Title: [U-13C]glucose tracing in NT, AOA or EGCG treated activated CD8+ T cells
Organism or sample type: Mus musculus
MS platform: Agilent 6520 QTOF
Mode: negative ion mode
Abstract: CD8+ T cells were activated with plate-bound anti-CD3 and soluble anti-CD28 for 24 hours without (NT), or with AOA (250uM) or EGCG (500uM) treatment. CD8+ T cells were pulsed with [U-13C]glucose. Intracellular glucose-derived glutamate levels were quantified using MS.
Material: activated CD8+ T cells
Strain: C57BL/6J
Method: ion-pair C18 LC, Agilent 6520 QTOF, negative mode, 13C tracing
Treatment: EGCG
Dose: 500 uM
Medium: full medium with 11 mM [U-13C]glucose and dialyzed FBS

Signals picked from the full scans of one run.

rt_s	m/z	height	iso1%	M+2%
376	1483.757	1.9e3	37	-
376	866.862	1.8e3	67	-
376	1002.839	1.8e3	76	-
376	1512.244	1.6e3	-	-
376	1240.798	1.6e3	-	-
376	900.856	1.5e3	85	-
376	1478.251	1.5e3	48	-
376	1206.800	1.5e3	35	-
376	1274.792	1.3e3	-	-
376	1376.767	1.1e3	-	-
376	968.341	4.4e3	27	-
376	832.366	3.9e3	22	-
376	1036.329	3.7e3	31	-
376	1104.315	3.1e3	29	-
376	1172.305	3.0e3	29	-
376	798.372	2.5e3	25	-
376	968.842	2.0e3	60	-
376	934.850	2.0e3	62	-
376	1172.807	1.7e3	29	-
376	1104.818	1.4e3	44	-
376	1070.824	1.4e3	83	-
376	1551.746	1.4e3	49	-
376	832.868	1.4e3	64	-
376	1580.226	1.2e3	59	-
376	1512.746	1.2e3	37	-
376	1342.777	1.1e3	-	-
376	1211.807	4.2e3	40	14
376	1279.795	3.6e3	35	-
376	1347.785	2.6e3	40	-
376	1041.842	2.5e3	-	-
376	1415.770	2.5e3	39	-
376	1109.828	2.3e3	-	-
376	973.851	2.2e3	-	-
376	1177.817	2.0e3	-	-
376	905.864	2.0e3	-	-
376	1245.802	1.8e3	49	-
376	1076.334	1.3e3	174	-
376	1449.766	1.3e3	-	-
376	940.363	1.2e3	-	-
376	1313.794	1.1e3	-	-
376	1110.324	1.1e3	38	-
376	1217.321	1.1e3	63	-
377	1222.829	2.5e3	-	-
377	1358.801	1.7e3	52	-
377	1008.345	1.4e3	161	-
377	1426.791	1.4e3	-	-
377	1115.334	1.2e3	75	-
377	1149.327	1.1e3	-	-
377	1018.866	4.2e3	35	20
377	1086.853	3.4e3	42	21
377	1154.840	2.7e3	38	-
377	1045.009	2.3e3	-	-
377	1290.818	1.9e3	41	-
377	1081.345	1.4e3	42	-
377	1047.346	1.4e3	65	-
377	979.363	1.3e3	-	-
377	1013.355	1.3e3	69	-
377	1097.871	2.2e3	-	-
377	1165.859	1.8e3	42	-
377	1233.850	1.5e3	-	-
377	1301.833	1.1e3	49	-
377	825.924	3.9e3	-	-
377	757.939	3.5e3	-	-
377	893.910	3.4e3	-	-
377	621.963	3.2e3	-	-
377	689.950	3.1e3	-	-
377	1029.888	2.8e3	-	-
377	553.975	2.7e3	-	-
377	961.899	2.6e3	-	-
377	485.987	2.5e3	-	-
377	119.036	2.3e3	-	-
377	110.986	1.8e3	-	-
377	904.929	1.4e3	-	-
377	972.920	1.2e3	-	-
377	1040.904	1.2e3	-	-
377	1108.894	1.2e3	-	-
378	233.097	4.4e3	-	-
378	181.968	3.6e3	-	-
378	295.064	2.5e3	-	-
378	417.999	2.1e3	-	-
378	227.078	1.4e3	-	-
378	186.088	2.7e3	-	-
378	1035.798	1.8e3	-	-
378	401.923	3.6e3	-	-
378	469.909	3.4e3	-	-
378	243.966	3.3e3	-	-
378	311.953	2.7e3	-	-
378	627.870	2.6e3	-	-
378	695.854	2.6e3	-	-
378	763.843	2.3e3	-	-
378	831.828	2.2e3	-	-
378	333.935	2.2e3	-	-
378	967.804	1.9e3	-	-
378	899.814	1.8e3	-	-
378	379.941	1.6e3	-	-
379	537.898	3.2e3	-	-
379	605.883	2.3e3	-	-
379	1024.770	2.1e3	36	-
379	188.000	1.6e3	-	-
379	752.820	3.9e3	-	-
